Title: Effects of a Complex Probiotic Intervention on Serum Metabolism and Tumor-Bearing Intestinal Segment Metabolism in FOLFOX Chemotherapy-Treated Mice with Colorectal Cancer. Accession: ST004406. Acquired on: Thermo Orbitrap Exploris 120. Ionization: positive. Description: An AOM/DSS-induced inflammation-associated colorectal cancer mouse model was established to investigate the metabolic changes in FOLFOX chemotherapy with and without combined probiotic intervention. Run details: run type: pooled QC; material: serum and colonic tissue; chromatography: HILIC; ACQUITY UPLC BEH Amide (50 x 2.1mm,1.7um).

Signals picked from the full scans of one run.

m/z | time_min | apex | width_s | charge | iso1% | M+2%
837.535 | 1.73 | 4.1e5 | 3 | - | - | -
371.265 | 1.73 | 3.5e5 | 3 | - | - | -
383.789 | 1.73 | 3.2e5 | 5 | - | - | -
602.392 | 1.73 | 3.1e5 | 4 | - | - | -
697.523 | 1.73 | 3.0e5 | 5 | - | - | -
89.034 | 1.73 | 2.8e5 | 18 | - | - | -
161.071 | 1.73 | 2.6e5 | 31 | - | - | -
369.282 | 1.73 | 2.4e5 | 5 | - | - | -
84.044 | 1.73 | 2.3e5 | 13 | - | - | -
175.119 | 1.73 | 2.2e5 | 17 | - | - | -
181.028 | 1.74 | 2.7e6 | 28 | 1 | 7 | -
566.322 | 1.74 | 2.4e6 | 5 | 1 | 37 | -
528.342 | 1.74 | 2.4e6 | 5 | 1 | 36 | -
582.294 | 1.74 | 2.2e6 | 5 | 1 | 35 | -
104.107 | 1.74 | 1.7e6 | 26 | - | - | -
87.044 | 1.74 | 1.5e6 | 5 | - | - | -
518.360 | 1.74 | 1.0e6 | 5 | 1 | 35 | -
201.087 | 1.74 | 7.8e5 | 5 | - | - | -
410.290 | 1.74 | 7.8e5 | 5 | 1 | 33 | -
516.342 | 1.74 | 7.6e5 | 4 | - | - | -
514.328 | 1.74 | 6.3e5 | 4 | 1 | 39 | -
711.543 | 1.74 | 5.4e5 | 4 | 1 | 44 | -
104.992 | 1.74 | 5.0e5 | 22 | - | - | -
154.168 | 1.74 | 4.1e5 | 3 | - | - | -
1012.714 | 1.74 | 3.4e5 | 3 | - | - | -
300.199 | 1.74 | 3.1e5 | 3 | - | - | -
1073.692 | 1.74 | 2.8e5 | 3 | - | - | -
924.560 | 1.74 | 2.6e5 | 3 | - | - | -
76.730 | 1.74 | 2.4e5 | 4 | - | - | -
147.091 | 1.75 | 3.1e6 | 5 | - | - | -
140.002 | 1.75 | 2.2e6 | 31 | - | - | -
1049.694 | 1.75 | 9.2e5 | 3 | 1 | 59 | 54
148.075 | 1.75 | 7.6e5 | 4 | - | - | -
1182.910 | 1.75 | 6.5e5 | 3 | 1 | 78 | -
1168.894 | 1.75 | 6.1e5 | 3 | - | - | -
75.061 | 1.75 | 5.2e5 | 5 | - | - | -
526.329 | 1.75 | 4.5e5 | 5 | - | - | -
634.480 | 1.75 | 3.6e5 | 4 | - | - | -
86.096 | 1.75 | 3.1e5 | 30 | - | - | -
1087.671 | 1.75 | 3.0e5 | 3 | - | - | -
366.263 | 1.75 | 2.9e5 | 5 | - | - | -
178.134 | 1.76 | 2.6e6 | 4 | 1 | 13 | -
985.701 | 1.76 | 2.5e6 | 3 | 1 | 55 | -
199.001 | 1.76 | 1.8e6 | 28 | - | - | -
528.307 | 1.76 | 1.7e6 | 5 | 1 | 30 | -
971.682 | 1.76 | 1.3e6 | 3 | 1 | 43 | -
200.996 | 1.76 | 1.0e6 | 22 | - | - | -
1047.675 | 1.76 | 6.0e5 | 3 | 1 | 80 | -
1166.880 | 1.76 | 5.4e5 | 3 | - | - | -
510.295 | 1.76 | 4.9e5 | 4 | - | - | -
512.309 | 1.76 | 4.1e5 | 3 | - | - | -
564.412 | 1.76 | 3.4e5 | 3 | - | - | -
1023.677 | 1.77 | 2.5e6 | 3 | 1 | 54 | -
530.324 | 1.77 | 2.0e6 | 5 | 1 | 42 | -
1007.644 | 1.77 | 1.4e6 | 3 | 1 | 52 | -
969.665 | 1.77 | 1.3e6 | 4 | 1 | 66 | -
1009.657 | 1.77 | 1.2e6 | 3 | 1 | 62 | -
560.310 | 1.77 | 8.8e5 | 5 | - | - | -
957.666 | 1.77 | 8.0e5 | 3 | - | - | -
955.648 | 1.77 | 7.8e5 | 3 | 1 | 45 | -
673.529 | 1.77 | 5.9e5 | 5 | - | - | -
309.090 | 1.77 | 5.3e5 | 6 | - | - | -
967.651 | 1.77 | 5.1e5 | 3 | - | - | -
500.310 | 1.77 | 3.7e5 | 5 | - | - | -
720.590 | 1.77 | 3.7e5 | 11 | - | - | -
661.527 | 1.77 | 3.2e5 | 3 | - | - | -
628.435 | 1.77 | 3.0e5 | 4 | - | - | -
1004.705 | 1.77 | 2.6e5 | 3 | - | - | -
594.449 | 1.78 | 1.2e6 | 5 | 1 | 32 | -
538.397 | 1.78 | 1.0e6 | 4 | - | - | -
831.692 | 1.78 | 7.0e5 | 5 | 1 | 59 | -
951.616 | 1.78 | 6.8e5 | 3 | 1 | 57 | -
342.263 | 1.78 | 6.0e5 | 6 | - | - | -
106.632 | 1.78 | 3.0e5 | 3 | - | - | -
477.315 | 1.78 | 2.4e5 | 3 | - | - | -
542.323 | 1.79 | 2.9e6 | 5 | 1 | 27 | -
1001.690 | 1.79 | 2.7e6 | 4 | 1 | 46 | -
999.676 | 1.79 | 2.5e6 | 4 | 1 | 66 | -
985.657 | 1.79 | 1.7e6 | 6 | 1 | 49 | -
707.435 | 1.79 | 1.7e6 | 4 | 1 | 38 | -
592.433 | 1.79 | 1.7e6 | 4 | 1 | 33 | -
455.188 | 1.79 | 1.5e6 | 3 | - | - | -
602.417 | 1.79 | 1.3e6 | 4 | 1 | 29 | -
627.534 | 1.79 | 9.9e5 | 5 | 1 | 56 | -
989.599 | 1.79 | 8.8e5 | 3 | 1 | 61 | -
887.563 | 1.79 | 7.4e5 | 3 | - | - | -
829.677 | 1.79 | 6.8e5 | 6 | 1 | 37 | -
558.322 | 1.79 | 6.2e5 | 5 | - | - | -
120.087 | 1.79 | 5.4e5 | 5 | - | - | -
909.545 | 1.79 | 4.5e5 | 3 | - | - | -
103.069 | 1.79 | 4.2e5 | 3 | - | - | -
1005.629 | 1.79 | 4.2e5 | 8 | 1 | 76 | -
480.068 | 1.79 | 4.0e5 | 3 | - | - | -
610.408 | 1.79 | 3.8e5 | 4 | - | - | -
537.402 | 1.79 | 3.5e5 | 4 | - | - | -
995.636 | 1.79 | 3.1e5 | 3 | - | - | -
228.098 | 1.80 | 2.0e6 | 5 | - | - | -
983.642 | 1.80 | 1.8e6 | 4 | 1 | 64 | -
301.284 | 1.80 | 1.7e6 | 4 | 1 | 21 | -
975.676 | 1.80 | 1.7e6 | 3 | 1 | 50 | 18
604.432 | 1.80 | 1.6e6 | 5 | 1 | 36 | -
915.619 | 1.80 | 1.1e6 | 4 | 1 | 56 | -
941.636 | 1.80 | 9.0e5 | 3 | 1 | 47 | -
116.079 | 1.80 | 3.7e5 | 3 | - | - | -
70.065 | 1.80 | 3.3e5 | 8 | - | - | -
535.298 | 1.80 | 2.9e5 | 3 | - | - | -
600.401 | 1.81 | 3.3e6 | 3 | 1 | 37 | -
925.603 | 1.81 | 2.0e6 | 4 | 1 | 55 | -
516.299 | 1.81 | 1.7e6 | 4 | 1 | 28 | -
979.604 | 1.81 | 1.6e6 | 3 | - | - | -
566.418 | 1.81 | 1.5e6 | 4 | 1 | 38 | -
981.623 | 1.81 | 1.2e6 | 4 | 1 | 68 | -
965.595 | 1.81 | 8.6e5 | 3 | 1 | 66 | -
498.288 | 1.81 | 7.9e5 | 5 | - | - | -
963.583 | 1.81 | 7.5e5 | 3 | - | - | -
476.313 | 1.81 | 6.1e5 | 7 | - | - | -
505.311 | 1.81 | 4.7e5 | 4 | - | - | -
490.268 | 1.81 | 4.1e5 | 5 | - | - | -
996.632 | 1.81 | 4.1e5 | 3 | - | - | -
723.429 | 1.81 | 4.1e5 | 3 | - | - | -
184.078 | 1.81 | 3.4e5 | 5 | - | - | -
953.588 | 1.83 | 2.2e6 | 3 | 1 | 60 | 21
594.484 | 1.83 | 2.2e6 | 3 | 1 | 41 | -
957.628 | 1.83 | 2.0e6 | 3 | 1 | 63 | -
703.541 | 1.83 | 1.8e6 | 6 | - | - | -
745.585 | 1.83 | 1.3e6 | 4 | - | - | -
564.403 | 1.83 | 1.2e6 | 3 | 1 | 30 | -
500.254 | 1.83 | 7.1e5 | 4 | - | - | -
923.584 | 1.83 | 6.7e5 | 3 | - | - | -
596.371 | 1.83 | 6.2e5 | 3 | - | - | -
747.603 | 1.83 | 5.9e5 | 9 | - | - | -
474.295 | 1.83 | 5.1e5 | 6 | - | - | -
618.485 | 1.83 | 4.8e5 | 3 | - | - | -
554.254 | 1.83 | 4.5e5 | 4 | - | - | -
1013.691 | 1.83 | 3.5e5 | 4 | - | - | -
933.628 | 1.84 | 2.9e6 | 3 | 1 | 42 | 13
889.603 | 1.84 | 1.2e6 | 3 | - | - | -
362.113 | 1.84 | 1.0e6 | 5 | - | - | -
484.279 | 1.84 | 9.4e5 | 5 | 1 | 33 | -
97.288 | 1.84 | 8.6e5 | 3 | - | - | -
492.308 | 1.84 | 8.5e5 | 4 | - | - | -
498.415 | 1.84 | 6.5e5 | 3 | - | - | -
109.575 | 1.84 | 5.1e5 | 4 | - | - | -
859.531 | 1.84 | 4.5e5 | 3 | - | - | -
97.400 | 1.84 | 4.0e5 | 3 | - | - | -
274.183 | 1.84 | 3.5e5 | 3 | - | - | -
169.076 | 1.84 | 3.1e5 | 7 | - | - | -
89.115 | 1.84 | 3.1e5 | 24 | - | - | -
590.454 | 1.85 | 3.6e6 | 4 | 1 | 29 | -
717.554 | 1.85 | 2.9e6 | 4 | 1 | 45 | -
987.676 | 1.85 | 2.4e6 | 4 | - | - | -
578.453 | 1.85 | 2.2e6 | 4 | 1 | 36 | -
840.574 | 1.85 | 1.1e6 | 5 | 1 | 51 | -
897.569 | 1.85 | 6.5e5 | 3 | - | - | -
588.343 | 1.85 | 5.9e5 | 3 | - | - | -
382.258 | 1.85 | 5.8e5 | 3 | - | - | -
588.437 | 1.85 | 5.5e5 | 3 | - | - | -
834.526 | 1.85 | 5.4e5 | 3 | 1 | 64 | -
328.248 | 1.85 | 5.3e5 | 7 | - | - | -
586.422 | 1.85 | 5.3e5 | 3 | - | - | -
79.953 | 1.85 | 4.3e5 | 3 | - | - | -
315.109 | 1.85 | 3.6e5 | 7 | - | - | -
689.523 | 1.85 | 3.2e5 | 3 | - | - | -
266.284 | 1.85 | 3.2e5 | 3 | - | - | -
959.643 | 1.86 | 3.4e6 | 5 | 1 | 54 | -
492.367 | 1.86 | 2.3e6 | 4 | 1 | 33 | -
472.400 | 1.86 | 1.6e6 | 4 | - | - | -
878.571 | 1.86 | 1.6e6 | 3 | - | - | -
880.589 | 1.86 | 1.2e6 | 3 | - | - | -
1073.750 | 1.86 | 9.8e5 | 3 | - | - | -
316.248 | 1.86 | 9.0e5 | 3 | - | - | -
1071.733 | 1.86 | 7.8e5 | 3 | 1 | 82 | -
973.659 | 1.86 | 4.0e5 | 5 | - | - | -
131.345 | 1.86 | 2.8e5 | 3 | - | - | -
582.424 | 1.87 | 3.0e6 | 3 | 1 | 33 | -
788.544 | 1.87 | 2.8e6 | 2 | 1 | 37 | -
534.354 | 1.87 | 1.4e6 | 3 | 1 | 31 | -
580.409 | 1.87 | 1.2e6 | 3 | - | - | -
947.645 | 1.87 | 1.0e6 | 3 | - | - | -
490.352 | 1.87 | 9.0e5 | 4 | - | - | -
131.094 | 1.87 | 7.9e5 | 4 | - | - | -
552.437 | 1.87 | 7.4e5 | 3 | - | - | -
810.527 | 1.87 | 7.2e5 | 3 | - | - | -
1067.701 | 1.87 | 6.4e5 | 3 | - | - | -
452.278 | 1.87 | 5.7e5 | 3 | - | - | -
1069.717 | 1.87 | 5.4e5 | 3 | - | - | -
80.177 | 1.87 | 4.1e5 | 3 | - | - | -
785.585 | 1.87 | 3.6e5 | 12 | - | - | -
130.590 | 1.87 | 3.4e5 | 3 | - | - | -
576.436 | 1.87 | 3.1e5 | 3 | - | - | -
464.336 | 1.88 | 3.6e6 | 3 | 1 | 38 | -
1043.701 | 1.88 | 2.6e6 | 3 | 1 | 64 | -
852.558 | 1.88 | 1.3e6 | 2 | - | - | -
386.289 | 1.88 | 9.2e5 | 4 | - | - | -
523.319 | 1.88 | 8.3e5 | 3 | - | - | -
532.339 | 1.88 | 7.8e5 | 3 | - | - | -
116.107 | 1.88 | 4.4e5 | 7 | - | - | -
606.369 | 1.88 | 4.3e5 | 10 | - | - | -
462.319 | 1.88 | 4.2e5 | 3 | - | - | -
554.360 | 1.89 | 3.4e6 | 4 | 1 | 41 | 15
